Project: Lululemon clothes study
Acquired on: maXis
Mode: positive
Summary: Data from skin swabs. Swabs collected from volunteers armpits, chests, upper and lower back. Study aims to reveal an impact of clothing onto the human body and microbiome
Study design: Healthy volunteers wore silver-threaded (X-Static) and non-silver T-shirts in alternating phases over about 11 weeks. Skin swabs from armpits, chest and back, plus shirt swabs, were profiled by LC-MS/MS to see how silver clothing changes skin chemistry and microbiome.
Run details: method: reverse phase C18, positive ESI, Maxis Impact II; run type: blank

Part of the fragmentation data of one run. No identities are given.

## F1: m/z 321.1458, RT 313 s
263.083:100,
321.147:68,
245.068:60,
227.058:48,
189.115:40,
319.190:34,
236.099:23,
291.174:23,
305.270:22,
173.146:21,
312.134:21,
231.128:20,
117.075:20,
155.045:20

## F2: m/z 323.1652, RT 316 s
323.164:100,
176.084:30,
177.091:17,
321.250:15,
105.070:15,
151.078:14,
133.063:13,
176.061:12,
230.144:11,
215.098:11,
203.107:10,
169.064:9,
243.106:9,
147.081:9

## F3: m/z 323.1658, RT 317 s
323.164:100,
321.206:40,
161.060:24,
133.064:19,
250.099:17,
259.169:16,
176.080:15,
223.071:15,
248.127:15,
307.228:15,
227.107:14,
125.136:14,
257.017:14,
175.037:13

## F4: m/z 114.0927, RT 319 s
114.092:100,
114.131:28,
113.061:24

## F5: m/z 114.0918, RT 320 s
114.094:100,
95.086:15

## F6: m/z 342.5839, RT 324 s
149.060:100,
105.034:59,
283.027:24,
287.029:21,
285.029:17,
286.030:17,
265.005:17,
267.011:16,
182.969:15,
153.137:14,
341.078:13,
200.985:13,
334.891:12,
163.073:11

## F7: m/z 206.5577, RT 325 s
105.034:100,
179.008:26,
150.128:23,
160.989:22,
195.122:20,
204.050:19,
163.102:18,
106.035:17,
197.016:17,
188.084:15,
178.982:14,
149.100:10,
195.174:7

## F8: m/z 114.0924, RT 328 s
114.091:100,
114.146:17

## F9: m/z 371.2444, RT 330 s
371.242:100,
97.100:22,
127.111:19,
145.110:19,
257.154:18,
369.297:18,
120.091:17,
206.196:17,
369.217:17,
179.075:16,
248.095:16,
337.296:16,
360.183:16,
101.089:15

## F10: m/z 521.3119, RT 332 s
149.062:100,
519.287:56,
360.275:46,
195.144:28,
277.153:26,
125.092:24,
192.093:24,
361.283:24,
105.031:23,
151.123:23,
242.175:23,
150.066:23,
193.168:23,
123.102:21

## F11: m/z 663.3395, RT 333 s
663.334:100,
249.112:18,
437.210:17,
661.426:16,
321.230:12,
169.126:12,
160.128:11,
475.235:11,
438.213:10,
189.109:10,
661.379:9,
227.125:9,
257.151:9,
109.103:8

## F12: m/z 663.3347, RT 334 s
663.339:100,
249.109:9,
349.171:8,
227.129:8,
475.224:8,
292.198:7,
629.457:7,
661.290:7,
542.342:6,
189.162:6,
211.094:6,
425.303:6,
661.393:6,
477.236:5

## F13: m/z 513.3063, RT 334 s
467.260:100,
513.308:90,
468.270:46,
263.242:45,
511.290:35,
215.130:29,
171.104:29,
205.092:27,
227.130:27,
229.090:27,
127.071:26,
217.146:26,
97.065:25,
121.069:25

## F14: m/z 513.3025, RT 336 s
511.337:100,
201.151:29,
221.195:26,
389.249:26,
159.116:25,
243.059:25,
497.279:25,
511.270:25,
149.132:24,
381.092:24,
226.076:24,
303.102:24,
111.081:23,
135.128:23

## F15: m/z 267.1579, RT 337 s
267.158:100,
153.068:19,
171.029:18,
261.142:17,
99.043:15,
249.160:15,
111.119:14,
203.139:13,
105.064:13,
183.173:12,
231.177:12,
251.170:12,
251.248:12,
251.097:11

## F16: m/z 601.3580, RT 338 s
227.126:100,
397.225:59,
415.230:59,
413.251:36,
177.090:33,
545.341:33,
159.083:30,
133.069:30,
567.356:30,
583.383:30,
151.115:29,
468.293:29,
501.284:29,
107.082:28

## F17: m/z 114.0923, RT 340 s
114.092:100,
95.037:16

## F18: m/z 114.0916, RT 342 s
114.091:100,
114.114:20,
114.056:18,
113.967:12

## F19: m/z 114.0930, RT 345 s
114.093:100,
96.079:18

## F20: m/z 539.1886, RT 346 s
539.188:100,
537.180:20,
537.323:19,
227.129:14,
508.363:13,
213.116:13,
429.110:13,
81.069:12,
179.108:12,
331.213:12,
536.297:12,
137.054:11,
197.074:11,
215.133:11

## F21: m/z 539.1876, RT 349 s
539.190:100,
137.096:38,
537.335:36,
261.123:30,
267.156:30,
207.098:25,
273.172:25,
169.131:23,
265.145:23,
536.988:23,
537.295:22,
331.176:21,
353.241:21,
163.053:20

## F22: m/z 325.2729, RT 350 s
307.268:100,
245.069:98,
124.123:84,
195.135:80,
289.288:75,
223.131:70,
247.128:70,
151.108:66,
97.097:61,
119.090:61,
197.147:57,
228.096:57,
306.252:57,
123.126:55

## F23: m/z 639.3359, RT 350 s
423.194:100,
337.105:96,
377.234:75,
496.255:71,
623.399:68,
211.101:64,
302.185:62,
205.102:61,
225.018:61,
366.127:61,
377.199:61,
452.230:61,
637.364:61,
97.095:59

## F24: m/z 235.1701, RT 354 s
235.172:100,
217.197:27,
84.096:26,
167.053:23,
180.109:23,
223.750:21,
146.953:5

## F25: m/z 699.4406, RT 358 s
699.445:100,
697.378:19,
511.337:12,
697.426:12,
519.337:12,
681.442:11,
273.122:10,
518.226:9,
275.184:9,
180.077:9,
213.109:8,
381.143:8,
558.258:8,
175.119:8

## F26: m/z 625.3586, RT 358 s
625.352:100,
623.434:60,
329.228:27,
437.259:27,
111.090:24,
408.205:24,
409.219:22,
437.243:22,
423.317:20,
448.697:20,
623.366:20,
151.118:20,
309.172:19,
445.257:19

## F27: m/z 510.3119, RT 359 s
97.065:100,
297.131:96,
289.179:93,
123.082:87,
454.312:83,
493.344:80,
460.116:76,
373.280:74,
490.296:74,
279.142:72,
113.125:70,
338.223:70,
137.138:67,
138.103:67

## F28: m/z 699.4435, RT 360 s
699.442:100,
697.424:32,
697.371:16,
254.142:16,
325.187:14,
263.164:14,
663.454:14,
113.104:13,
227.125:13,
512.345:12,
544.294:12,
623.430:12,
147.081:12,
153.095:12

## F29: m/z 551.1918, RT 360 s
149.060:100,
193.087:28,
341.101:26,
549.329:21,
193.133:19,
163.081:18,
150.061:17,
537.255:17,
259.054:17,
395.282:17,
548.320:17,
109.067:16,
369.242:16,
99.083:15

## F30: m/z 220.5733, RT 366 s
105.034:100,
197.011:42,
215.021:39,
160.996:36,
207.052:35,
191.046:30,
161.100:27,
209.064:27,
106.038:24,
203.102:24,
193.049:24,
160.978:22,
138.829:21,
163.078:21

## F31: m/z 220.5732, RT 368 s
105.035:100,
215.025:45,
218.069:28,
160.995:24,
209.064:23,
135.114:23,
209.025:23,
163.077:18,
197.013:17,
191.060:16,
179.009:12,
87.044:7

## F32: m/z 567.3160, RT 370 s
567.316:100,
565.359:47,
440.178:25,
424.211:23,
199.140:22,
522.833:22,
529.346:21,
93.071:21,
299.159:21,
393.227:20,
223.101:19,
461.278:19,
175.153:18,
421.299:18

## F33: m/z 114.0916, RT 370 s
114.091:100,
96.083:33,
97.085:24

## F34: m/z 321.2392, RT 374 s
321.239:100,
147.122:37,
114.029:35,
101.063:34,
303.193:32,
133.103:30,
209.135:25,
305.252:24,
303.168:22,
224.119:19,
269.155:19,
203.130:18,
279.046:18,
319.172:18

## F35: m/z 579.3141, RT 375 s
579.312:100,
301.137:29,
577.348:25,
455.760:23,
209.080:22,
133.091:16,
245.143:16,
538.217:15,
131.087:15,
421.307:15,
143.111:14,
197.018:14,
519.282:14,
178.128:14

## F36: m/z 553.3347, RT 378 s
553.332:100,
551.332:60,
551.828:27,
189.113:24,
365.234:19,
133.092:17,
291.194:16,
261.130:14,
463.256:14,
177.109:14,
526.294:14,
538.490:14,
125.110:13,
551.620:13

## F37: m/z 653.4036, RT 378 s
653.402:100,
184.074:39,
177.125:15,
651.409:11,
185.078:10,
227.128:10,
650.390:9,
109.099:9,
85.104:9,
621.385:8,
123.122:8,
609.354:8,
636.424:8,
541.349:8

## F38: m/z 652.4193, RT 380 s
184.074:100,
652.419:58,
185.076:17,
237.138:14,
649.404:14,
443.234:14,
175.152:12,
161.102:10,
249.192:10,
357.208:10,
393.267:10,
649.453:10,
193.088:9,
209.106:9

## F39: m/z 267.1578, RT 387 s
267.154:100,
212.149:27,
225.113:25,
95.035:21,
116.004:21,
249.144:19,
250.113:16,
251.135:10

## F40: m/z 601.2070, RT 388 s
601.208:100,
233.081:13,
381.091:12,
289.070:10,
392.311:10,
415.254:10,
271.148:10,
319.221:10,
589.313:9,
203.181:9,
371.250:9,
479.168:9,
348.138:9,
245.037:8

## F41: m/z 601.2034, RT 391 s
601.208:100,
233.079:18,
415.254:17,
133.088:13,
479.164:13,
599.361:12,
382.109:12,
599.315:9,
89.062:9,
317.226:9,
237.209:8,
416.300:8,
363.230:8,
107.093:8

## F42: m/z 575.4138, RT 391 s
575.410:100,
573.401:29,
416.231:20,
241.145:19,
239.136:19,
275.166:19,
143.109:18,
275.201:18,
364.252:18,
157.086:18,
286.086:18,
365.134:18,
277.140:17,
316.127:17

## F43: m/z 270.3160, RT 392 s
270.319:100,
214.165:27,
99.071:21,
225.194:19,
233.198:19,
153.179:19,
213.126:17,
137.134:15,
246.049:14,
254.254:14,
189.168:9

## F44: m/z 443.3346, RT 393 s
443.337:100,
407.318:26,
425.327:24,
134.031:19,
190.131:18,
369.286:17,
109.103:16,
181.123:16,
441.322:16,
245.222:15,
239.077:14,
251.205:14,
129.054:14,
410.324:14

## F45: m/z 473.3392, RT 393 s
432.773:100,
333.210:90,
89.062:83,
119.088:83,
177.119:81,
295.175:79,
241.089:76,
312.192:76,
347.256:76,
428.228:74,
161.132:71,
337.078:71,
341.233:67,
373.719:67

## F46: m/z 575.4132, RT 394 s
575.417:100,
573.356:14,
573.404:11,
231.108:8,
337.096:8,
279.154:8,
107.088:7,
295.123:7,
338.106:7,
464.227:7,
121.098:7,
358.200:7,
428.727:6,
133.090:6

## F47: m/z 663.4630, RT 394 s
663.465:100,
184.075:12,
661.392:10,
99.121:7,
391.244:7,
455.375:6,
625.399:6,
191.143:6,
482.410:6,
229.159:6,
367.280:6,
661.399:6,
173.107:6,
215.101:6

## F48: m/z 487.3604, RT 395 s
487.361:100,
253.213:9,
385.241:8,
85.087:7,
109.068:6,
107.076:6,
377.207:6,
223.173:6,
347.304:6,
368.322:6,
255.207:6,
259.088:6,
295.198:6,
305.253:6

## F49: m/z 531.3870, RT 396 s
531.387:100,
177.114:10,
482.178:9,
95.088:8,
440.248:8,
353.155:7,
471.355:7,
289.160:7,
184.011:7,
91.063:7,
451.203:7,
475.363:7,
200.139:7,
167.068:6

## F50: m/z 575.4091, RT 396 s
575.416:100,
291.154:9,
556.369:8,
141.061:7,
569.361:7,
347.209:7,
527.338:7,
558.357:7,
95.053:6,
109.091:6,
153.093:6,
166.123:6,
291.188:6,
370.228:6

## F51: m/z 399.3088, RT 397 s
399.307:100,
361.186:23,
95.086:16,
123.083:15,
163.074:15,
221.909:15,
237.223:14,
261.046:14,
376.704:14,
128.110:13,
186.999:13,
283.149:13,
296.177:13,
359.217:13

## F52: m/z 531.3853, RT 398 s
531.386:100,
529.379:7,
205.156:7,
133.096:6,
121.099:5,
331.238:4,
257.205:4,
279.212:4,
359.266:4,
511.402:4,
337.269:4,
437.670:4,
333.191:4,
377.229:4

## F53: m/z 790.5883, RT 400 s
790.592:100,
133.087:45,
603.536:21,
690.901:20,
788.471:20,
117.088:19,
429.275:19,
771.484:19,
591.345:18,
89.056:17,
221.139:17,
175.104:16,
184.213:16,
178.121:16

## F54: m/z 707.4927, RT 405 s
707.493:100,
446.228:15,
227.130:9,
255.153:8,
157.150:7,
179.097:7,
367.275:7,
213.116:7,
465.277:7,
705.454:7,
192.955:6,
409.258:6,
621.414:6,
187.056:6

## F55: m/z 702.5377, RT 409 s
702.536:100,
133.089:30,
177.111:25,
193.124:23,
685.508:23,
387.271:21,
227.233:20,
468.258:20,
317.175:19,
179.118:18,
237.131:18,
267.217:18,
370.261:18,
397.249:18

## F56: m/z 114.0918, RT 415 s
114.093:100,
110.513:18,
112.401:14

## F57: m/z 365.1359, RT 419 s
365.132:100,
239.104:34,
263.173:32,
135.121:30,
174.158:28,
209.082:19,
257.017:18,
344.177:18,
356.113:18,
363.323:18,
278.028:17,
115.965:16,
286.045:15,
358.975:15

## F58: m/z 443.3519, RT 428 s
443.351:100,
107.090:29,
343.295:27,
114.090:26,
133.105:26,
295.098:26,
218.207:26,
225.157:24,
135.116:22,
173.135:22,
271.184:22,
397.190:22,
166.037:21,
241.165:20

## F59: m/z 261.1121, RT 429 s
261.111:100,
119.087:26,
191.103:26,
245.109:24,
239.239:23,
156.890:21,
223.038:21,
233.901:20,
105.070:19,
220.902:19,
222.078:19,
237.149:18,
133.959:17,
209.157:17

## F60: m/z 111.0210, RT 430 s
100.035:100,
111.025:80,
100.013:78,
106.015:65,
74.968:63,
108.024:57,
97.010:54,
98.960:33
